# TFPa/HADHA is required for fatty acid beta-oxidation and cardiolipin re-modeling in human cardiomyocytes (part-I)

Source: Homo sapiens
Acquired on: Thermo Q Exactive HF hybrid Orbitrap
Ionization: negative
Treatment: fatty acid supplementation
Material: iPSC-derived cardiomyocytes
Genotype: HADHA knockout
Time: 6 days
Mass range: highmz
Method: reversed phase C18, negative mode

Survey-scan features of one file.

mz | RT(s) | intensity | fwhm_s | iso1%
1372.9455 | 727 | 2.3e4 | 12 | -
1266.8533 | 727 | 1.9e4 | 4 | -
1245.8675 | 727 | 1.8e4 | 8 | 49
1312.1060 | 727 | 1.8e4 | 3 | 69
1399.0303 | 727 | 1.8e4 | 9 | -
1355.9893 | 727 | 1.7e4 | 5 | 84
1307.8996 | 727 | 3.0e4 | 11 | -
1210.9206 | 727 | 2.5e4 | 7 | -
1547.2340 | 727 | 1.7e4 | 2 | -
1253.8986 | 727 | 3.3e4 | 14 | -
1268.8919 | 727 | 2.0e4 | 7 | -
1532.2304 | 727 | 2.0e4 | 15 | -
1210.2443 | 727 | 2.0e4 | 6 | -
1212.2269 | 727 | 1.7e4 | 4 | 80
1266.9240 | 728 | 2.9e4 | 8 | 85
1211.2480 | 728 | 1.8e4 | 7 | -
1308.1523 | 729 | 5.6e4 | 1 | 50
1375.1469 | 729 | 5.4e4 | 7 | -
1242.8707 | 729 | 5.0e4 | 8 | 104
1209.9079 | 729 | 4.2e4 | 12 | -
1544.6738 | 729 | 4.1e4 | 9 | 115
1308.8997 | 729 | 3.3e4 | 8 | 86
1322.9703 | 729 | 2.7e4 | 13 | -
1265.9211 | 729 | 2.6e4 | 6 | -
1234.9866 | 729 | 2.6e4 | 17 | -
1269.8919 | 729 | 2.4e4 | 7 | -
1530.6573 | 729 | 2.2e4 | 8 | 123
1341.0074 | 729 | 2.0e4 | 11 | -
1254.2779 | 729 | 2.0e4 | 7 | 96
1374.9717 | 729 | 1.9e4 | 10 | -
1330.9360 | 729 | 1.8e4 | 8 | 97
1497.1483 | 729 | 1.8e4 | 7 | -
1490.0706 | 729 | 1.8e4 | 12 | -
1325.0415 | 729 | 1.7e4 | 14 | 43
1518.6488 | 729 | 1.7e4 | 11 | -
1287.9122 | 730 | 2.9e4 | 12 | -
1252.9691 | 730 | 2.7e4 | 7 | -
1280.0013 | 730 | 2.6e4 | 20 | 40
1375.9778 | 730 | 1.9e4 | 12 | -
1283.9028 | 730 | 5.8e4 | 17 | -
1398.0340 | 730 | 1.9e4 | 8 | -
1455.1401 | 730 | 1.8e4 | 15 | -
1546.1942 | 730 | 1.7e4 | 1 | -
1284.9172 | 731 | 6.8e4 | 11 | -
1286.9152 | 731 | 4.7e4 | 10 | -
1574.7100 | 731 | 2.1e4 | 9 | -
1351.9928 | 731 | 2.1e4 | 13 | -
1298.0977 | 731 | 2.0e4 | 19 | -
1544.1944 | 731 | 2.0e4 | 2 | -
1296.3209 | 731 | 1.9e4 | 9 | -
1293.9419 | 731 | 1.9e4 | 8 | -
1270.8923 | 731 | 1.9e4 | 3 | -
1405.0787 | 731 | 9.2e4 | 16 | -
1285.9149 | 731 | 6.8e4 | 11 | -
1226.9479 | 731 | 4.1e4 | 10 | 58
1588.7274 | 731 | 4.1e4 | 8 | -
1285.0834 | 731 | 3.8e4 | 11 | -
1319.0320 | 731 | 3.8e4 | 15 | -
1309.9649 | 731 | 3.0e4 | 6 | -
1416.1469 | 731 | 3.0e4 | 21 | -
1412.1014 | 731 | 2.9e4 | 14 | -
1217.9679 | 731 | 2.8e4 | 19 | -
1537.1802 | 731 | 2.7e4 | 12 | -
1310.9450 | 731 | 2.4e4 | 6 | 107
1346.1757 | 731 | 2.3e4 | 1 | 122
1356.2014 | 731 | 2.3e4 | 2 | -
1465.0471 | 731 | 2.1e4 | 10 | 132
1556.1245 | 731 | 2.0e4 | 8 | -
1439.1229 | 731 | 2.0e4 | 15 | -
1599.1630 | 731 | 1.9e4 | 11 | -
1424.1159 | 731 | 1.9e4 | 4 | -
1228.0210 | 731 | 1.7e4 | 11 | -
1370.2094 | 732 | 3.7e4 | 1 | -
1357.2044 | 732 | 2.7e4 | 2 | -
1505.1575 | 732 | 1.9e4 | 4 | -
1489.2023 | 732 | 1.8e4 | 12 | -
1316.0140 | 732 | 7.6e4 | 13 | 94
1239.0386 | 732 | 5.8e4 | 14 | -
1600.7355 | 732 | 5.1e4 | 9 | -
1586.7198 | 732 | 4.7e4 | 9 | 138
1223.2812 | 732 | 4.2e4 | 5 | -
1233.9846 | 732 | 3.6e4 | 10 | -
1319.9729 | 732 | 3.5e4 | 15 | -
1307.9680 | 732 | 3.4e4 | 10 | 123
1538.1861 | 732 | 3.2e4 | 15 | -
1502.1392 | 732 | 2.5e4 | 7 | -
1418.1485 | 732 | 2.3e4 | 11 | 65
1277.9916 | 732 | 2.2e4 | 13 | -
1565.2051 | 732 | 1.8e4 | 9 | -
1598.1554 | 732 | 1.8e4 | 5 | -
1596.4753 | 732 | 1.8e4 | 1 | 122
1495.1274 | 732 | 1.7e4 | 12 | 145
1252.2905 | 733 | 2.5e4 | 5 | 77
1572.7032 | 733 | 2.5e4 | 9 | 116
1278.9239 | 733 | 2.1e4 | 12 | 85
1568.4502 | 733 | 1.8e4 | 1 | -
1491.0716 | 733 | 1.7e4 | 7 | -
1294.3373 | 733 | 2.2e4 | 6 | 94
1222.2772 | 734 | 4.3e4 | 6 | -
1241.0434 | 734 | 2.2e4 | 11 | -
1229.0224 | 734 | 1.8e4 | 9 | -
1394.2492 | 734 | 8.3e4 | 2 | 111
1252.9646 | 734 | 2.4e4 | 4 | -
1310.9222 | 734 | 1.9e4 | 3 | -
1546.2443 | 735 | 4.0e4 | 10 | 53
1210.2791 | 735 | 2.8e4 | 8 | -
1505.1965 | 735 | 2.1e4 | 16 | -
1438.2744 | 735 | 3.9e4 | 2 | 106
1469.0769 | 735 | 1.9e4 | 15 | -
1503.1402 | 735 | 2.5e4 | 17 | -
1424.2592 | 735 | 2.3e4 | 2 | 80
1256.2320 | 736 | 1.7e4 | 2 | 75
1238.3135 | 736 | 4.7e4 | 4 | 84
1265.3281 | 736 | 4.4e4 | 5 | -
1602.7425 | 736 | 4.0e4 | 10 | -
1236.2953 | 736 | 2.2e4 | 9 | -
1336.3831 | 736 | 2.1e4 | 5 | -
1448.1201 | 736 | 1.9e4 | 13 | 112
1254.2686 | 736 | 1.7e4 | 2 | -
1664.5381 | 736 | 1.7e4 | 1 | 105
1330.3322 | 736 | 1.7e4 | 6 | -
1260.0582 | 736 | 5.5e4 | 15 | -
1224.2945 | 736 | 3.8e4 | 9 | -
1523.1812 | 736 | 3.7e4 | 16 | -
1299.0985 | 736 | 2.4e4 | 7 | -
1211.2822 | 736 | 2.1e4 | 6 | -
1338.3698 | 736 | 1.8e4 | 7 | -
1228.2197 | 736 | 1.8e4 | 5 | 85
1240.0396 | 736 | 4.2e4 | 13 | -
1298.0079 | 736 | 2.4e4 | 4 | -
1545.1924 | 736 | 2.2e4 | 2 | -
1506.1740 | 736 | 2.1e4 | 7 | 62
1382.0019 | 736 | 2.1e4 | 12 | -
1580.1310 | 736 | 2.1e4 | 15 | -
1270.2640 | 736 | 2.0e4 | 7 | -
1380.4211 | 736 | 1.8e4 | 5 | 89
1486.0958 | 736 | 1.7e4 | 9 | -
1304.0596 | 736 | 1.7e4 | 10 | -
1390.0493 | 736 | 6.5e4 | 18 | -
1478.1244 | 736 | 6.4e4 | 16 | -
1238.0380 | 736 | 6.2e4 | 15 | -
1601.7390 | 736 | 5.7e4 | 10 | -
1379.9986 | 736 | 4.7e4 | 18 | -
1266.3410 | 736 | 4.7e4 | 4 | -
1264.3236 | 736 | 4.5e4 | 4 | -
1302.0583 | 736 | 3.8e4 | 15 | -
1504.2136 | 736 | 3.3e4 | 12 | -
1539.1907 | 736 | 3.1e4 | 9 | 54
1547.2084 | 736 | 2.7e4 | 3 | -
1358.1322 | 736 | 2.1e4 | 14 | -
1372.3416 | 736 | 2.0e4 | 5 | 71
1600.1711 | 736 | 2.0e4 | 2 | -
1726.3539 | 736 | 2.0e4 | 4 | -
1354.1292 | 736 | 1.9e4 | 10 | -
1242.2302 | 736 | 1.9e4 | 6 | 95
1257.2526 | 736 | 1.9e4 | 4 | -
1213.2222 | 736 | 1.8e4 | 9 | -
1352.9943 | 736 | 1.8e4 | 4 | 91
1214.2040 | 736 | 1.7e4 | 4 | -
1313.3118 | 736 | 1.7e4 | 2 | -
1321.0545 | 737 | 3.8e4 | 14 | -
1404.1382 | 737 | 2.3e4 | 11 | -
1337.3857 | 737 | 2.2e4 | 5 | -
1278.9914 | 737 | 2.2e4 | 8 | -
1462.3076 | 737 | 2.2e4 | 1 | 91
1417.1496 | 738 | 2.9e4 | 25 | -
1547.2360 | 738 | 2.1e4 | 1 | -
1562.2021 | 738 | 2.4e4 | 19 | 136
1271.2616 | 738 | 2.2e4 | 4 | 90
1520.1702 | 739 | 1.2e5 | 14 | 92
1364.0743 | 739 | 1.1e5 | 10 | 115
1487.2274 | 739 | 9.6e4 | 25 | 44
1229.9802 | 739 | 8.6e4 | 17 | 104
1666.3913 | 739 | 8.5e4 | 21 | 131
1388.0473 | 739 | 8.4e4 | 13 | 100
1400.1302 | 739 | 8.4e4 | 17 | 120
1519.1670 | 739 | 7.9e4 | 18 | -
1642.7840 | 739 | 5.9e4 | 7 | 135
1320.0513 | 739 | 5.7e4 | 13 | -
1628.7674 | 739 | 5.6e4 | 5 | 117
1398.1663 | 739 | 5.4e4 | 18 | 110
1316.0759 | 739 | 5.4e4 | 4 | 107
1477.1189 | 739 | 5.3e4 | 15 | -
1479.1284 | 739 | 5.3e4 | 16 | 78
1391.0604 | 739 | 5.1e4 | 14 | -
1624.3428 | 739 | 5.0e4 | 24 | 133
1503.2191 | 739 | 4.8e4 | 2 | 69
1280.3592 | 739 | 4.6e4 | 4 | 71
1306.3716 | 739 | 4.2e4 | 3 | 119
1215.9653 | 739 | 4.0e4 | 15 | 118
1320.9742 | 739 | 3.8e4 | 15 | 105
1849.5590 | 739 | 3.8e4 | 21 | -
1284.0812 | 739 | 3.6e4 | 11 | -
1356.1208 | 739 | 3.6e4 | 7 | 102
1392.0831 | 739 | 3.6e4 | 15 | 84
1612.2719 | 739 | 3.6e4 | 10 | 119
1684.4083 | 739 | 3.5e4 | 18 | 132
1544.2427 | 739 | 3.4e4 | 10 | 137
1362.0145 | 739 | 3.4e4 | 12 | 111
1452.1462 | 739 | 3.4e4 | 14 | 101
